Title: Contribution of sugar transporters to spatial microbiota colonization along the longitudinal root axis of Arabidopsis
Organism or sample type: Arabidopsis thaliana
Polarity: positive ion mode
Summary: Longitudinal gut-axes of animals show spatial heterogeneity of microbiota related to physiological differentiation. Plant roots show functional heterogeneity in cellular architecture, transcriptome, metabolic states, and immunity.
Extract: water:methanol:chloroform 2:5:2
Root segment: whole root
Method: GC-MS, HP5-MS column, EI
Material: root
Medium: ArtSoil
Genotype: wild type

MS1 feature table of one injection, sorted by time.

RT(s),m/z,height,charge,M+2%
833,231.097,1.9e4,1,13
833,303.136,1.8e4,1,-
833,143.057,1.5e4,1,13
833,229.115,1.3e4,1,-
833,150.056,8.9e3,-,-
833,72.042,8.5e3,-,-
833,163.102,7.8e3,1,12
833,99.031,7.5e3,-,-
833,215.072,7.3e3,1,-
833,245.111,7.3e3,-,-
833,115.061,6.7e3,-,-
833,151.046,5.9e3,1,-
833,331.131,5.9e3,1,-
833,117.039,5.9e3,-,-
833,223.090,5.3e3,-,-
833,141.043,5.1e3,-,-
833,421.186,4.9e3,1,-
833,139.008,4.0e3,-,-
833,97.050,3.2e3,-,-
833,244.105,2.8e3,-,-
835,218.099,3.3e3,-,-
837,117.042,2.5e4,1,7
837,285.235,1.5e4,1,-
837,129.043,9.9e3,-,-
837,258.234,6.3e3,-,-
837,160.120,3.3e3,-,-
838,174.118,4.9e3,-,-
838,204.106,6.1e3,-,-
838,218.115,8.8e3,-,-
839,191.097,5.7e3,-,-
839,118.078,3.5e3,-,-
839,305.151,7.3e3,-,-
839,189.084,4.7e3,-,-
839,231.122,3.2e3,-,-
840,333.148,2.1e4,1,17
840,292.144,2.0e4,1,14
840,117.076,1.5e4,-,-
840,129.074,4.2e3,-,-
840,143.058,4.0e3,-,-
840,133.038,3.7e3,-,-
840,345.147,2.8e3,1,-
840,277.157,3.0e3,-,-
841,217.089,1.4e4,-,-
841,407.170,3.1e3,-,-
842,147.179,4.3e3,-,-
843,217.090,1.3e4,-,-
843,117.043,2.9e3,-,-
843,218.100,2.7e3,-,-
844,127.030,3.8e3,-,-
844,172.103,4.2e3,-,-
844,316.114,1.4e4,1,11
844,89.044,6.2e3,-,-
844,173.071,6.1e3,-,-
845,174.115,3.3e3,-,-
848,146.081,9.7e3,-,-
848,379.190,8.4e3,1,-
849,319.129,3.7e3,-,-
849,151.044,3.3e3,-,-
849,102.043,3.2e3,-,-
849,131.041,2.1e4,-,-
849,130.050,1.2e4,-,-
849,159.051,8.8e3,1,-
849,232.095,8.2e3,-,-
849,172.101,7.6e3,-,-
849,61.014,6.3e3,1,-
849,230.099,5.6e3,-,-
849,72.041,5.5e3,-,-
849,258.093,5.5e3,-,-
849,272.121,5.1e3,-,-
849,205.112,5.0e3,-,-
849,150.057,4.9e3,-,-
849,406.167,4.7e3,1,18
849,188.099,4.4e3,-,-
849,332.117,4.1e3,-,-
849,190.088,3.5e3,-,-
849,234.105,3.4e3,-,-
849,304.126,2.8e3,-,-
849,158.053,2.3e4,-,-
849,117.042,2.1e4,1,-
849,133.019,1.7e4,-,-
849,143.057,1.6e4,1,-
849,189.085,1.2e4,-,-
849,101.044,1.2e4,-,-
849,176.046,1.1e4,-,-
849,113.045,1.1e4,-,-
849,204.105,8.6e3,-,-
849,264.117,8.1e3,1,13
849,288.119,7.6e3,-,-
849,156.065,5.8e3,-,-
849,422.163,5.3e3,1,18
849,99.031,5.2e3,-,-
849,214.102,5.1e3,-,-
849,378.172,4.4e3,-,-
849,145.071,4.3e3,-,-
849,229.107,4.0e3,-,-
849,85.046,3.6e3,-,-
849,184.051,3.3e3,-,-
849,119.034,3.2e3,-,-
849,215.100,2.9e3,-,-
850,133.061,2.0e4,-,-
850,103.060,1.0e4,-,-
850,191.097,8.9e3,-,-
850,244.123,4.7e3,-,-
850,132.046,4.1e3,-,-
850,256.092,3.5e3,-,-
850,203.097,2.8e3,-,-
852,275.123,4.4e3,1,-
852,308.176,3.6e3,1,-
853,218.115,8.5e3,-,-
853,347.162,5.4e3,1,16
853,203.097,3.2e3,-,-
854,335.164,1.4e4,1,15
854,243.131,1.1e4,1,-
854,257.111,1.0e4,1,13
854,83.016,9.2e3,-,-
854,219.105,6.3e3,-,-
854,271.127,5.8e3,-,-
854,292.145,5.4e3,-,-
854,231.128,5.2e3,-,-
854,345.149,4.7e3,1,-
854,205.111,4.5e3,-,-
854,163.101,4.2e3,1,-
854,435.202,3.2e3,1,-
854,317.153,4.5e3,-,-
854,264.118,1.3e4,1,9
855,116.058,3.0e3,-,-
856,189.087,3.6e3,-,-
856,207.040,1.6e4,1,15
856,281.061,1.4e4,1,18
856,295.114,1.3e4,1,19
856,355.082,3.8e3,1,-
856,369.135,7.7e3,1,25
856,341.031,2.8e3,-,-
857,204.106,8.3e3,-,-
858,345.185,4.1e3,-,-
858,101.041,2.7e3,-,-
858,130.068,1.5e4,-,-
858,227.108,1.1e4,-,-
858,84.030,6.8e3,-,-
858,202.112,4.3e3,-,-
858,188.097,4.2e3,-,-
858,102.049,4.1e3,-,-
858,155.066,3.5e3,-,-
858,156.032,3.4e3,-,-
858,170.050,3.1e3,-,-
858,172.066,2.8e3,-,-
858,156.072,2.8e3,-,-
859,128.055,3.8e3,-,-
859,186.080,3.6e3,-,-
859,217.091,6.9e3,-,-
861,133.037,4.6e3,-,-
861,319.160,2.9e3,-,-
861,204.106,1.7e4,-,-
861,361.180,1.7e4,1,16
861,110.025,1.6e4,1,-
861,191.098,1.3e4,-,-
861,169.074,4.9e3,-,-
861,205.110,4.6e3,-,-
861,305.151,3.8e3,-,-
861,271.128,3.0e3,-,-
861,129.073,9.2e3,-,-
861,143.057,5.5e3,-,-
861,243.129,4.5e3,-,-
861,331.176,4.3e3,-,-
861,219.110,3.6e3,-,-
862,133.052,5.6e3,-,-
862,133.019,5.3e3,-,-
862,179.094,3.0e3,-,-
862,231.099,5.3e3,-,-
862,245.111,1.3e4,-,-
862,158.054,4.2e3,-,-
862,127.032,4.1e3,-,-
862,101.042,4.0e3,-,-
862,258.091,3.0e3,-,-
863,157.069,2.5e4,-,-
863,129.044,1.9e4,-,-
863,246.115,4.9e3,-,-
863,113.045,2.8e3,-,-
863,288.148,4.5e3,-,-
864,189.084,1.2e4,1,-
864,277.156,1.2e4,1,15
864,204.106,1.1e4,-,-
864,133.018,4.6e3,-,-
864,201.105,4.0e3,-,-
864,231.110,3.4e3,-,-
865,364.191,1.2e4,1,16
865,172.102,4.4e3,-,-
865,242.079,3.4e3,-,-
865,335.184,2.7e3,-,-
865,291.133,2.7e3,-,-
868,305.152,2.3e4,-,-
868,206.115,8.1e3,-,-
868,301.140,4.6e3,-,-
868,163.070,4.0e3,-,-
868,406.196,3.5e3,1,22
868,233.110,3.0e3,-,-
868,117.043,2.1e4,1,-
868,220.105,1.6e4,-,-
868,89.045,1.2e4,1,-
868,365.176,1.0e4,1,17
868,306.155,8.7e3,-,-
868,435.198,8.5e3,1,-
868,221.100,7.6e3,-,-
868,345.148,6.1e3,1,-
868,169.074,5.9e3,-,-
868,271.094,5.2e3,-,-
868,197.072,4.1e3,-,-
868,207.110,3.8e3,-,-
868,466.225,2.8e3,-,-
868,222.098,2.8e3,-,-
868,319.167,2.3e4,1,16
868,133.051,2.2e4,-,-
868,204.106,1.7e4,-,-
868,191.097,1.5e4,1,10
868,229.114,9.7e3,-,-
868,335.162,7.4e3,-,-
868,361.149,6.1e3,1,-
868,230.119,5.8e3,-,-
868,113.032,4.1e3,-,-
868,85.033,3.8e3,-,-
868,151.048,3.8e3,-,-
868,91.058,3.2e3,-,-
868,376.170,3.1e3,-,-
868,155.057,2.8e3,-,-
868,451.206,2.7e3,-,-
868,190.098,1.9e4,-,-
868,260.125,1.6e4,-,-
868,99.042,1.5e4,-,-
868,246.115,1.4e4,-,-
868,72.041,1.3e4,-,-
868,315.135,1.3e4,-,-
868,143.060,1.0e4,-,-
868,101.053,9.6e3,-,-
868,102.046,8.1e3,-,-
868,215.102,7.6e3,-,-
868,231.110,7.3e3,-,-
868,115.069,7.1e3,-,-
868,75.106,7.1e3,-,-
868,175.070,6.7e3,-,-
868,150.058,6.5e3,-,-
868,61.014,6.2e3,-,-
868,302.160,5.3e3,-,-
868,84.031,5.0e3,-,-
868,115.009,4.4e3,-,-
868,86.009,4.0e3,-,-
868,340.132,3.2e3,-,-
868,317.144,2.5e4,-,-
868,172.095,2.2e4,-,-
868,174.076,2.1e4,-,-
868,358.153,1.9e4,-,-
868,132.040,1.9e4,-,-
868,202.096,1.6e4,-,-
868,318.144,1.2e4,-,-
868,374.175,9.4e3,-,-
868,242.096,9.2e3,-,-
868,257.112,9.0e3,-,-
868,158.058,8.6e3,-,-
868,288.146,8.5e3,-,-
868,71.993,8.4e3,-,-
868,200.075,7.9e3,-,-
868,203.097,7.6e3,-,-
868,329.152,7.2e3,-,-
868,303.137,6.9e3,1,-
868,86.044,6.7e3,-,-
868,314.130,5.9e3,-,-
868,285.107,5.7e3,-,-
868,134.051,5.3e3,-,-
868,289.149,5.2e3,-,-
868,216.098,4.7e3,-,-
868,199.078,4.5e3,-,-
868,69.978,4.1e3,-,-
868,214.093,3.3e3,-,-
868,186.098,3.0e3,-,-
868,198.069,3.0e3,-,-
868,213.087,2.8e3,-,-
868,286.122,2.7e3,-,-
869,127.035,4.6e3,-,-
869,103.061,2.4e4,1,-
869,277.156,8.7e3,1,15
869,364.192,8.8e3,-,-
870,330.156,3.2e3,-,-
871,503.234,1.6e4,1,28
871,403.209,1.4e4,1,21
871,330.160,3.2e3,-,-
871,190.095,4.7e3,-,-
871,160.085,3.3e3,-,-
871,127.030,3.3e3,-,-
873,303.130,5.1e3,1,-
873,236.080,1.4e4,1,13
873,229.114,1.2e4,-,-
873,482.199,1.1e4,1,28
873,230.120,5.9e3,-,-
873,332.189,5.5e3,-,-
873,146.027,5.1e3,-,-
873,289.088,4.5e3,-,-
873,201.116,4.1e3,-,-
873,321.165,3.9e3,-,-
873,231.099,8.7e3,1,-
874,317.150,3.6e3,-,-
874,291.143,3.4e3,-,-
874,345.148,3.4e3,-,-
874,435.201,2.9e3,1,-
874,242.141,2.7e3,-,-
874,379.221,4.3e3,1,-
874,317.153,3.5e3,-,-
874,369.154,2.7e3,1,20
874,295.128,1.9e4,1,11
874,290.162,5.0e3,-,-
874,116.035,4.2e3,-,-
874,163.066,4.1e3,1,-
874,127.032,3.4e3,-,-
875,206.106,1.8e4,-,-
875,203.098,5.5e3,-,-
875,178.087,4.5e3,-,-
875,146.080,4.2e3,-,-
875,207.105,4.0e3,-,-
875,134.070,6.2e3,-,-
875,169.074,4.8e3,-,-
875,290.165,4.4e3,-,-
875,377.175,5.8e3,1,-
876,188.098,2.9e3,-,-
877,318.160,1.5e4,-,-
877,432.212,5.8e3,-,-
877,433.216,3.4e3,-,-
877,265.120,4.3e3,1,16
877,175.067,4.9e3,-,-
877,247.124,3.5e3,-,-
877,345.165,3.5e3,-,-
877,173.093,3.2e3,-,-
878,130.076,2.5e4,-,-
878,191.097,2.4e4,1,9
878,131.041,2.3e4,1,-
878,201.113,1.9e4,-,-
878,277.156,1.9e4,-,-
878,83.052,1.7e4,-,-
878,307.165,1.6e4,1,13
878,274.138,1.6e4,-,-
878,364.191,1.4e4,-,-
878,221.093,1.4e4,1,13
878,216.097,1.4e4,-,-
878,233.132,1.1e4,-,-
878,100.061,1.1e4,-,-
878,374.176,1.1e4,1,-
878,143.057,1.0e4,1,-
878,306.155,1.0e4,-,-
878,232.122,9.3e3,-,-
878,150.059,9.0e3,-,-
878,262.138,8.6e3,-,-
878,343.158,8.5e3,-,-
878,244.126,8.2e3,-,-
878,300.154,8.0e3,1,48
878,269.135,7.5e3,-,-
878,376.189,7.4e3,1,15
878,365.194,7.4e3,1,-
878,101.044,6.8e3,-,-
878,207.041,6.0e3,-,-
878,203.102,5.9e3,-,-
878,278.155,5.9e3,-,-
878,151.048,5.6e3,-,-
878,172.101,5.5e3,-,-
878,344.163,5.5e3,-,-
878,234.115,5.5e3,-,-
878,464.229,5.4e3,1,-
878,246.118,5.3e3,-,-
878,323.166,5.3e3,-,-
878,275.141,5.2e3,-,-
878,210.102,5.2e3,1,15
878,466.242,5.0e3,1,18
878,142.072,4.3e3,-,-
878,268.127,4.1e3,-,-
878,276.149,4.0e3,-,-
878,215.096,4.0e3,-,-
878,245.119,4.0e3,-,-
878,256.126,3.9e3,-,-
878,102.046,3.8e3,-,-
878,270.137,3.7e3,-,-
878,86.047,3.2e3,-,-
878,390.208,3.2e3,-,-
878,279.152,3.1e3,-,-
878,135.049,3.1e3,-,-
878,113.045,2.9e3,-,-
878,206.244,2.7e3,-,-
878,163.074,1.0e4,-,-
878,114.042,7.4e3,-,-
878,134.052,5.2e3,-,-
878,72.042,5.1e3,-,-
878,243.118,4.3e3,-,-
878,145.065,3.9e3,-,-
878,186.099,3.9e3,-,-
878,202.113,3.9e3,-,-
878,422.252,3.6e3,1,-
878,91.056,3.5e3,-,-
878,128.059,3.4e3,-,-
878,358.181,3.2e3,-,-
878,82.032,3.0e3,-,-
878,86.045,2.8e3,-,-
879,227.107,3.0e3,-,-
880,217.110,1.8e4,-,-
880,206.110,4.2e3,-,-
880,131.087,3.2e3,-,-
